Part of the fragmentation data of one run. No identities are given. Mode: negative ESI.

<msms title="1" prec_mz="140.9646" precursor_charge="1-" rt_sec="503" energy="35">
<peak_mz>74.9926 63.9613</peak_mz>
<y>100.0 7.6</y>
</msms>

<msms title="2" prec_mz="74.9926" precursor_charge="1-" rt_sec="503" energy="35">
<peak_mz>74.9926 59.9662</peak_mz>
<y>100.0 0.8</y>
</msms>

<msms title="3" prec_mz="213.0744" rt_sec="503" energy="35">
<peak_mz>213.0782 64.9691 149.1157 63.9613 147.1000 142.0043 141.0006 93.0528 92.0494 136.0429 157.0154 148.1124 137.0465 156.0118 65.9685 146.0967</peak_mz>
<y>100.0 20.5 11.6 10.1 7.3 4.8 3.6 3.4 2.9 2.6 2.0 1.9 1.7 1.4 1.4 0.9</y>
</msms>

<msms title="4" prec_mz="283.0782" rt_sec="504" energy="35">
<peak_mz>61.9872 94.9798</peak_mz>
<y>100.0 6.6</y>
</msms>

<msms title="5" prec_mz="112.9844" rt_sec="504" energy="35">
<peak_mz>68.9946</peak_mz>
<y>100.0</y>
</msms>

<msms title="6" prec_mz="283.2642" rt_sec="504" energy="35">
<peak_mz>283.2644 61.9872 94.9797</peak_mz>
<y>100.0 26.8 1.8</y>
</msms>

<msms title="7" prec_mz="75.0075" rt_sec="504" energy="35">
<peak_mz>59.9661</peak_mz>
<y>100.0</y>
</msms>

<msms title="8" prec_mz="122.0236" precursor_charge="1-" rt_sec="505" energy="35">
<peak_mz>122.0237 94.0287 88.9164 101.1013 69.9008 52.9838</peak_mz>
<y>100.0 21.2 8.4 8.4 7.3 7.0</y>
</msms>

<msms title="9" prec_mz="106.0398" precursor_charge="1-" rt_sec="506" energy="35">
<peak_mz>106.0400 65.0133 64.0181 59.9954</peak_mz>
<y>100.0 15.1 12.0 7.0</y>
</msms>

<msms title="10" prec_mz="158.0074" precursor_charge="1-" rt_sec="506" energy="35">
<peak_mz>158.0075 92.0494 80.9680 81.9759 78.9176 134.9809 96.9754 74.9926 75.9934 131.0352</peak_mz>
<y>100.0 58.1 5.8 4.8 4.7 4.1 3.8 3.8 3.2 2.3</y>
</msms>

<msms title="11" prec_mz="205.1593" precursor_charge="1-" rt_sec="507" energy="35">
<peak_mz>205.1595 166.0539 56.9946 125.8989</peak_mz>
<y>100.0 2.6 1.0 0.6</y>
</msms>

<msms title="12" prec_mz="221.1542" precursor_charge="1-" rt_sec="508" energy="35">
<peak_mz>221.1544 207.1389 164.0836 74.9925 102.9757 73.0817</peak_mz>
<y>100.0 2.0 1.6 1.4 1.3 1.1</y>
</msms>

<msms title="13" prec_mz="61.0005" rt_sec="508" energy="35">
<peak_mz>60.9919</peak_mz>
<y>100.0</y>
</msms>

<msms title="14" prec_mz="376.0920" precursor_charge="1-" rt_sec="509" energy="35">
<peak_mz>155.0012 94.9796 226.9860 61.9873 175.8864 250.1513 76.0954 54.9701 143.0517 175.8097</peak_mz>
<y>100.0 15.7 10.0 6.1 6.1 5.7 5.2 4.9 4.9 4.7</y>
</msms>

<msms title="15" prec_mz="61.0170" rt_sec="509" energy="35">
<peak_mz>60.9919</peak_mz>
<y>100.0</y>
</msms>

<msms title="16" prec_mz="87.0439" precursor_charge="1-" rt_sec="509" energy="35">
<peak_mz>87.0439 58.8955 61.9454 70.0228</peak_mz>
<y>100.0 2.5 2.4 2.4</y>
</msms>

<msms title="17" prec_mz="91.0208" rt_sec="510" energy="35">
<peak_mz>74.9896 91.0209 50.0024 75.9610 59.9661 59.0127 64.0180</peak_mz>
<y>100.0 45.2 26.0 16.1 10.6 4.6 4.4</y>
</msms>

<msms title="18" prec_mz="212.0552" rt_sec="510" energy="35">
<peak_mz>64.9691 148.1123 63.9613 141.0006 146.0966 92.0494 136.0428 156.0117</peak_mz>
<y>100.0 62.2 45.7 40.7 36.6 32.4 24.5 19.5</y>
</msms>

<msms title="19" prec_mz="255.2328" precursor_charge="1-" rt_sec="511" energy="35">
<peak_mz>255.2330</peak_mz>
<y>100.0</y>
</msms>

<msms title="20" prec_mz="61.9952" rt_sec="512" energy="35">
<peak_mz>61.9872 61.9952</peak_mz>
<y>100.0 27.9</y>
</msms>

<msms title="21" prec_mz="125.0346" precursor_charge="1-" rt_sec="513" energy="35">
<peak_mz>125.0345 79.9563 62.9629 94.9799 65.9972 51.9214 54.0702</peak_mz>
<y>100.0 84.8 80.7 64.9 59.9 55.0 52.2</y>
</msms>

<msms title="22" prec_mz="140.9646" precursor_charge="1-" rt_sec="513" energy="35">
<peak_mz>74.9926 63.9612</peak_mz>
<y>100.0 7.5</y>
</msms>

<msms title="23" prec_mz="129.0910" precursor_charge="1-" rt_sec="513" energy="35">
<peak_mz>129.0911 72.9769 96.0186 69.9442 81.1143 73.0106 69.9046</peak_mz>
<y>100.0 18.3 15.2 14.4 13.7 13.5 13.1</y>
</msms>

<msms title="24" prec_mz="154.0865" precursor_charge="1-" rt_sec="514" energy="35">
<peak_mz>94.9797 79.9562 136.9905</peak_mz>
<y>100.0 28.1 12.2</y>
</msms>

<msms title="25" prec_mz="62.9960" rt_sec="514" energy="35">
<peak_mz>62.9962 60.9919</peak_mz>
<y>100.0 0.7</y>
</msms>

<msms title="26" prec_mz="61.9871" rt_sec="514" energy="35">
<peak_mz>61.9872 61.9952</peak_mz>
<y>100.0 27.5</y>
</msms>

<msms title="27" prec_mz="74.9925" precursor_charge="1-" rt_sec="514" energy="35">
<peak_mz>74.9926 59.9661</peak_mz>
<y>100.0 0.8</y>
</msms>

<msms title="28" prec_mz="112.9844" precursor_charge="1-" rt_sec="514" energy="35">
<peak_mz>68.9946</peak_mz>
<y>100.0</y>
</msms>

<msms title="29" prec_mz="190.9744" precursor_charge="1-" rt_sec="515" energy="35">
<peak_mz>190.9743 150.9585 134.9812 164.9390 90.9701 132.9835 72.9575 72.8755</peak_mz>
<y>100.0 6.6 4.2 4.0 3.7 3.7 3.1 2.3</y>
</msms>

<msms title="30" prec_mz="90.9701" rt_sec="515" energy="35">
<peak_mz>90.9702 74.9896 50.0024 75.9611 59.9661 59.0127 64.0180</peak_mz>
<y>100.0 30.8 10.5 3.3 3.1 1.5 1.5</y>
</msms>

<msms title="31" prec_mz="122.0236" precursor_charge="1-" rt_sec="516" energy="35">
<peak_mz>122.0238 94.0287 117.9094 98.9760 79.0292</peak_mz>
<y>100.0 27.7 6.5 6.0 5.8</y>
</msms>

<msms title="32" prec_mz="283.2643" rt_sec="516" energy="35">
<peak_mz>283.2644 61.9872</peak_mz>
<y>100.0 89.9</y>
</msms>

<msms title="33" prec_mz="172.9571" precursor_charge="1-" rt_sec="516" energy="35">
<peak_mz>154.9465 172.9572 132.9833 74.9926 90.9703</peak_mz>
<y>100.0 30.9 22.5 12.0 5.4</y>
</msms>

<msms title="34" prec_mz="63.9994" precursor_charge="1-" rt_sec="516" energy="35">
<peak_mz>63.9914 63.9995 63.9612</peak_mz>
<y>100.0 30.0 1.8</y>
</msms>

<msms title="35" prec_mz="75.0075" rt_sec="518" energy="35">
<peak_mz>59.9661</peak_mz>
<y>100.0</y>
</msms>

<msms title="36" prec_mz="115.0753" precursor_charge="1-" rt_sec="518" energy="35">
<peak_mz>115.0753 74.9925 71.0126 71.0489 73.0395 57.9484</peak_mz>
<y>100.0 15.2 14.0 12.3 8.8 3.9</y>
</msms>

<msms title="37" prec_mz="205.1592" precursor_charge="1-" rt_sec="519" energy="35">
<peak_mz>205.1594 166.0536 189.1282 125.8991</peak_mz>
<y>100.0 2.3 0.8 0.6</y>
</msms>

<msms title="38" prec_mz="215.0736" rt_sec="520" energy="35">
<peak_mz>215.0737 66.9649 149.1156 65.9570 147.0999 148.9610 144.0000 93.0527 142.9965 92.0495 144.0071 159.0109 138.0386 158.0075 139.0420 188.9535 192.9514 174.9404</peak_mz>
<y>100.0 22.3 14.0 11.4 8.3 5.1 4.6 3.8 3.8 3.4 2.7 2.4 2.2 2.2 1.7 1.2 1.1 1.0</y>
</msms>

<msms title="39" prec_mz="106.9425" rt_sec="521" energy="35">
<peak_mz>65.0133 103.9190 66.0086</peak_mz>
<y>100.0 6.0 5.6</y>
</msms>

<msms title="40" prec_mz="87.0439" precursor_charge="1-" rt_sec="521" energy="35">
<peak_mz>87.0440 80.3192 73.4670 80.3895 67.5422 58.8416 73.5601 58.9491 54.9747 53.5368</peak_mz>
<y>100.0 3.5 3.2 2.9 2.7 2.4 2.3 2.2 2.1 2.0</y>
</msms>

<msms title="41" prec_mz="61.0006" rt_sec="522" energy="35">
<peak_mz>60.9919</peak_mz>
<y>100.0</y>
</msms>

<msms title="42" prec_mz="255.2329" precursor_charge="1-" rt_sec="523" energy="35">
<peak_mz>255.2329 221.0228</peak_mz>
<y>100.0 0.6</y>
</msms>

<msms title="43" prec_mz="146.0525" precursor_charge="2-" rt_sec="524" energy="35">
<peak_mz>61.9872 127.0501 128.0340 109.0394 84.0443 86.0235 226.9599 61.6442 97.7714 123.6198 59.2669 159.0328 105.0446 74.0236 54.8755 150.4039 109.5819 112.4695 159.7859 75.1901</peak_mz>
<y>100.0 94.0 47.2 44.0 31.0 25.9 21.2 19.0 18.6 18.5 17.9 16.9 16.7 16.5 16.2 16.0 15.2 14.9 14.9 14.3</y>
</msms>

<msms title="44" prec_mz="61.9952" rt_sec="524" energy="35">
<peak_mz>61.9872 61.9952</peak_mz>
<y>100.0 28.1</y>
</msms>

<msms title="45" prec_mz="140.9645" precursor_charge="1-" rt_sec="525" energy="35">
<peak_mz>74.9926 63.9613</peak_mz>
<y>100.0 6.6</y>
</msms>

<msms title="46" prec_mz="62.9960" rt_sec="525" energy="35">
<peak_mz>62.9962 60.9919</peak_mz>
<y>100.0 0.5</y>
</msms>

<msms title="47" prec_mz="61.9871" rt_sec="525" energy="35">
<peak_mz>61.9872 61.9952 60.9920</peak_mz>
<y>100.0 26.6 0.5</y>
</msms>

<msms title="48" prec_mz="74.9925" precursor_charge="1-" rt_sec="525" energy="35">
<peak_mz>74.9926 59.9661</peak_mz>
<y>100.0 0.9</y>
</msms>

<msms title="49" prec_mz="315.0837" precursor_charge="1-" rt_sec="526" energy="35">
<peak_mz>315.0832 168.0145 223.0207 152.0321 297.0854 167.0431 150.0164 128.0343 271.1066 177.0149 241.0313 183.0018 242.0802 186.0252 195.0255 179.0435 164.0707</peak_mz>
<y>100.0 96.3 92.6 25.4 25.1 22.7 19.4 17.3 12.5 11.6 11.4 8.2 8.1 7.9 7.7 7.5 3.9</y>
</msms>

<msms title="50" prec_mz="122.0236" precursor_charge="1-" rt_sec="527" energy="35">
<peak_mz>122.0236 94.0287 61.9871 83.0147 97.8628 62.0820 94.0365 62.0391</peak_mz>
<y>100.0 22.3 9.7 9.5 8.8 8.5 8.0 7.6</y>
</msms>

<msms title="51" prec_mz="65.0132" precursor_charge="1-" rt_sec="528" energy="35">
<peak_mz>65.0133 55.7962 57.9472</peak_mz>
<y>100.0 1.2 1.1</y>
</msms>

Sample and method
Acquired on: Q Exactive
Preparation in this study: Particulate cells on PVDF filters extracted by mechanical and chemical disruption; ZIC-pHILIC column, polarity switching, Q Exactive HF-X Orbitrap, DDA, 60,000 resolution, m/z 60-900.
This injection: run type: standard; material: standard mix of compounds in water; method: HILIC negative mode DDA; chromatography: HILIC; SeQuant ZIC- pHILIC (150 x 2.1mm,5um); sample source: Standards
Project: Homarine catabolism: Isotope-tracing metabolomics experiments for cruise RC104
